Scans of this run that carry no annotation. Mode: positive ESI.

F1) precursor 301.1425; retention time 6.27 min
mass/charge | Abund
--- | ---
94.1283 | 20
104.0706 | 19
113.0701 | 19
124.0277 | 17
159.0125 | 17
165.2096 | 19
188.1859 | 20
232.1614 | 19
240.2334 | 649
253.2194 | 17
282.6990 | 23
301.1453 | 999

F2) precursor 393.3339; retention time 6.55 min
mass/charge | Abund
--- | ---
95.1063 | 95
98.9702 | 130
100.0984 | 53
109.0530 | 76
126.1188 | 74
130.0965 | 58
147.1153 | 56
149.1184 | 151
150.0974 | 161
155.0601 | 338
164.9834 | 124
172.1466 | 582
197.2012 | 132
217.2310 | 58
224.2603 | 79
237.1536 | 104
290.3524 | 59
305.3657 | 167
307.0947 | 169
308.1237 | 168
311.1441 | 72
321.6944 | 64
332.3904 | 212
335.3464 | 273
361.2840 | 221
365.3508 | 139
375.4362 | 999
384.0891 | 188

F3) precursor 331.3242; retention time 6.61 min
mass/charge | Abund
--- | ---
268.2656 | 124
269.2681 | 242
270.2713 | 999
324.0492 | 21

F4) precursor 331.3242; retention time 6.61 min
mass/charge | Abund
--- | ---
268.3416 | 128
269.3419 | 999
270.3107 | 214

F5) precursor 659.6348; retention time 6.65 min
mass/charge | Abund
--- | ---
149.1190 | 204
247.2378 | 111
251.1544 | 150
252.1699 | 152
271.2637 | 285
311.2505 | 126
329.3165 | 148
371.2279 | 255
460.3262 | 348
492.7098 | 193
515.5979 | 178
516.4742 | 175
517.5151 | 120
528.4770 | 181
543.5227 | 220
555.3768 | 175
566.0366 | 238
574.6878 | 178
577.8477 | 167
587.6287 | 357
597.5272 | 192
598.7626 | 353
599.3671 | 171
601.2910 | 556
623.4426 | 161
641.0346 | 205
641.7416 | 664
642.5638 | 999

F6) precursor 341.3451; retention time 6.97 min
mass/charge | Abund
--- | ---
81.1052 | 37
85.0423 | 999
86.0954 | 55
109.1321 | 59
112.1301 | 53
116.1201 | 84
123.1307 | 31
128.1101 | 30
155.0959 | 21
201.0797 | 23
209.1404 | 62
226.2299 | 75
267.2839 | 375
272.1872 | 156
280.3018 | 48
281.2958 | 164
282.9363 | 70
295.3592 | 29
322.3913 | 289
323.3679 | 335

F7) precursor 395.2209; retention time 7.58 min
mass/charge | Abund
--- | ---
100.0981 | 92
121.1194 | 869
126.1330 | 168
127.8328 | 162
139.0330 | 280
167.9645 | 123
191.2004 | 115
199.2473 | 81
207.2541 | 181
211.2281 | 79
223.1617 | 292
239.2776 | 178
247.2065 | 175
269.2007 | 177
273.3126 | 100
289.2943 | 145
291.8542 | 175
298.8447 | 184
321.2160 | 98
331.0627 | 213
333.3518 | 432
335.2185 | 299
337.6743 | 256
348.8228 | 127
354.1699 | 90
363.3920 | 193
377.4242 | 999
378.4572 | 712

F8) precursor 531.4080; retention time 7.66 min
mass/charge | Abund
--- | ---
104.1076 | 42
184.0744 | 999
185.0780 | 358
186.0788 | 230

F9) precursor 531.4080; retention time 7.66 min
mass/charge | Abund
--- | ---
184.0496 | 999
185.0716 | 295
186.0639 | 141
511.5814 | 25
512.4785 | 738
513.4587 | 390

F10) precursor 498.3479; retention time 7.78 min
mass/charge | Abund
--- | ---
104.0893 | 82
184.0460 | 235
185.1096 | 109
186.0415 | 64
478.3647 | 40
479.4494 | 112
480.3992 | 999
481.4411 | 28

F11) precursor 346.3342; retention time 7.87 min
mass/charge | Abund
--- | ---
81.0606 | 111
83.0850 | 57
84.0665 | 55
93.1003 | 63
96.0520 | 72
97.0325 | 147
99.0615 | 78
101.0798 | 46
107.1186 | 71
109.0934 | 81
111.1270 | 67
112.1462 | 65
121.1175 | 254
122.0952 | 70
125.1448 | 49
135.0552 | 242
149.1596 | 171
156.0982 | 123
157.1282 | 100
158.1457 | 57
163.1908 | 63
172.2114 | 119
253.2922 | 66
254.2827 | 570
272.2711 | 999
285.9793 | 99
298.3712 | 174
328.2782 | 194

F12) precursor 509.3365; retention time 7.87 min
mass/charge | Abund
--- | ---
120.9667 | 543
145.9987 | 46
164.0092 | 679
195.0039 | 32
346.3350 | 999
346.3638 | 25
368.3177 | 112
466.2943 | 927
509.3319 | 112

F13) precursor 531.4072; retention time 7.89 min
mass/charge | Abund
--- | ---
104.1074 | 432
105.1107 | 107
184.0742 | 999
185.0778 | 258
186.0786 | 49
347.3381 | 21
512.3940 | 111
513.3972 | 20

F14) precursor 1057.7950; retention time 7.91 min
mass/charge | Abund
--- | ---
104.1075 | 527
184.0743 | 732
258.1112 | 26
511.3915 | 143
529.4022 | 999

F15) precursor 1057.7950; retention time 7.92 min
mass/charge | Abund
--- | ---
511.4392 | 195
528.6016 | 67
529.6293 | 999
543.3764 | 77
632.4242 | 277

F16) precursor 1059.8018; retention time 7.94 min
mass/charge | Abund
--- | ---
104.1074 | 769
105.1106 | 119
184.0742 | 999
185.0777 | 209
186.0788 | 70
258.1113 | 27
492.3121 | 55
511.3906 | 85
512.3942 | 82
513.3989 | 46
529.4017 | 450
530.4050 | 643
531.4077 | 454
551.3852 | 29

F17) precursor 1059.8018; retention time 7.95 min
mass/charge | Abund
--- | ---
511.4451 | 133
512.4386 | 155
513.4409 | 85
529.4517 | 798
530.4595 | 999
531.4406 | 468
543.4883 | 37
544.5225 | 61
545.4885 | 21
551.4187 | 66
632.5341 | 129
633.5634 | 250
634.5312 | 136

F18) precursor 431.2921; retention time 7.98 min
mass/charge | Abund
--- | ---
109.1505 | 276
146.1765 | 224
163.1833 | 206
165.1609 | 166
167.2177 | 227
211.0000 | 250
238.2699 | 158
241.2677 | 395
255.0936 | 248
283.2125 | 146
296.3519 | 230
319.0674 | 298
321.2290 | 939
341.1819 | 420
342.3754 | 526
343.1750 | 309
358.4449 | 999
370.3035 | 280
372.3181 | 394
373.3466 | 688
383.6528 | 153
386.4263 | 344
389.3082 | 528
395.3871 | 471
403.2494 | 382
412.4322 | 558
413.4321 | 981
422.1809 | 175

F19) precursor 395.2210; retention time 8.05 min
mass/charge | Abund
--- | ---
140.1119 | 179
151.0717 | 259
161.2113 | 175
175.1440 | 230
190.8650 | 69
199.0683 | 179
210.0639 | 44
219.1852 | 252
221.1756 | 513
222.2577 | 75
231.2788 | 160
239.2675 | 85
243.2002 | 249
287.1800 | 273
305.1067 | 45
333.3223 | 104
335.3981 | 233
349.4101 | 300
357.3458 | 74
360.4385 | 423
361.4042 | 154
376.4563 | 368
377.4171 | 999

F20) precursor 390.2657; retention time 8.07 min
mass/charge | Abund
--- | ---
106.9695 | 103
129.1397 | 169
149.0087 | 138
204.1764 | 236
206.1688 | 57
219.2642 | 293
221.1172 | 170
238.2556 | 249
268.2655 | 141
269.2192 | 999
270.2773 | 771
278.8871 | 551
280.2445 | 516
288.3455 | 74
308.2331 | 404
320.2509 | 485
346.7553 | 36
355.0782 | 499
373.3774 | 953

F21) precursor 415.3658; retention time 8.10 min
mass/charge | Abund
--- | ---
87.0966 | 37
119.0228 | 208
175.1134 | 20
183.2192 | 28
328.3592 | 50
354.3050 | 38
355.3365 | 132
357.2527 | 999
379.4214 | 36
397.3140 | 216
398.2696 | 380

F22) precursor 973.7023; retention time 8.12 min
mass/charge | Abund
--- | ---
346.3636 | 124
469.4054 | 167
487.3506 | 999
488.3693 | 26
912.7849 | 27

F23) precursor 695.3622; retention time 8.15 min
mass/charge | Abund
--- | ---
184.0586 | 999
311.3249 | 120
357.2207 | 163
409.3537 | 149
469.3977 | 272
470.2466 | 225
479.3225 | 131
505.3736 | 145
506.3769 | 109
518.4417 | 160
521.4273 | 209
533.2667 | 122
543.7030 | 178
549.2524 | 111
551.4890 | 219
604.5309 | 167
613.4667 | 408
619.3140 | 109
634.1059 | 169
635.0930 | 614
636.5312 | 111
637.3506 | 236
649.5444 | 382
663.3712 | 199
665.4080 | 134
676.3231 | 378
677.4382 | 526
678.4377 | 368

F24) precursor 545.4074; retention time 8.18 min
mass/charge | Abund
--- | ---
104.1075 | 298
146.9829 | 93
155.0109 | 80
198.1976 | 103
262.7377 | 86
296.8159 | 89
300.8638 | 101
306.9192 | 105
323.0005 | 90
337.8808 | 90
346.3349 | 999
357.1870 | 100
474.2987 | 99
486.2699 | 363
541.1641 | 90

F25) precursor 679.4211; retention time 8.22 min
mass/charge | Abund
--- | ---
184.1133 | 47
291.3335 | 80
301.1954 | 30
335.3351 | 40
377.3474 | 30
378.2303 | 35
401.2136 | 304
617.8325 | 46
636.5825 | 35
644.3472 | 28
660.6950 | 121
661.5389 | 999
662.4880 | 591
663.3371 | 37

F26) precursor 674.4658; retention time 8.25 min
mass/charge | Abund
--- | ---
379.3187 | 21
416.3236 | 58
489.1565 | 54
503.3714 | 22
527.3149 | 157
531.3903 | 129
543.9291 | 87
545.1695 | 999
583.4501 | 183
589.3131 | 115
590.7763 | 26
599.8053 | 76
600.5857 | 148
601.4255 | 690
612.9066 | 60
613.6131 | 23
615.0449 | 63
615.7628 | 36
616.4478 | 23
617.3221 | 58
639.5557 | 269
655.6479 | 95
656.6809 | 237
657.5193 | 267

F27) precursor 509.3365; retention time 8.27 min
mass/charge | Abund
--- | ---
427.1296 | 20
448.2708 | 912
449.0192 | 36
465.4824 | 26
466.3546 | 999
491.3447 | 182

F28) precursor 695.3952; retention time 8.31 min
mass/charge | Abund
--- | ---
236.0875 | 238
283.3202 | 175
334.1375 | 288
395.2054 | 225
403.1942 | 172
463.3684 | 146
487.0820 | 148
493.3875 | 159
506.4705 | 324
524.7928 | 178
531.3564 | 149
551.4452 | 506
579.4581 | 734
583.2283 | 305
589.5494 | 213
607.4615 | 314
613.1072 | 999
614.2257 | 203
634.3658 | 321
635.4810 | 651
637.5610 | 160
638.8292 | 356
639.4583 | 458
651.9190 | 212
659.5918 | 219
665.4133 | 649
677.1406 | 784
678.2547 | 628

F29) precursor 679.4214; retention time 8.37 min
mass/charge | Abund
--- | ---
184.1166 | 37
261.1399 | 23
291.3223 | 66
323.2376 | 60
335.2154 | 31
353.2751 | 31
379.3003 | 20
401.3229 | 197
536.4606 | 23
581.6612 | 22
597.3277 | 27
618.3800 | 20
621.5567 | 21
636.6100 | 22
660.3098 | 73
661.4908 | 623
662.5066 | 999

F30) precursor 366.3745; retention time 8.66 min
mass/charge | Abund
--- | ---
84.9904 | 194
116.0908 | 244
125.1299 | 166
142.0269 | 188
168.1062 | 244
169.9867 | 54
187.0251 | 182
189.1795 | 338
210.2667 | 376
222.1772 | 210
254.2690 | 231
263.2529 | 344
264.2816 | 127
281.2492 | 646
282.2441 | 455
284.9420 | 244
294.3155 | 209
306.2545 | 231
307.1329 | 448
308.1426 | 335
309.0629 | 290
310.3031 | 56
324.2985 | 378
331.3646 | 392
348.3984 | 803
349.3902 | 999

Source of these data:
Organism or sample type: Homo sapiens
Acquired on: LTQ Orbitrap Velos
Preparation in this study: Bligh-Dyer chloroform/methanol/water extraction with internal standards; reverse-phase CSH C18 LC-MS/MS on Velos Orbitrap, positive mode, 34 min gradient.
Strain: HEK293T
Material: cells
Treatment: viral protein NSP12 plasmid
Time: 48 h
Title: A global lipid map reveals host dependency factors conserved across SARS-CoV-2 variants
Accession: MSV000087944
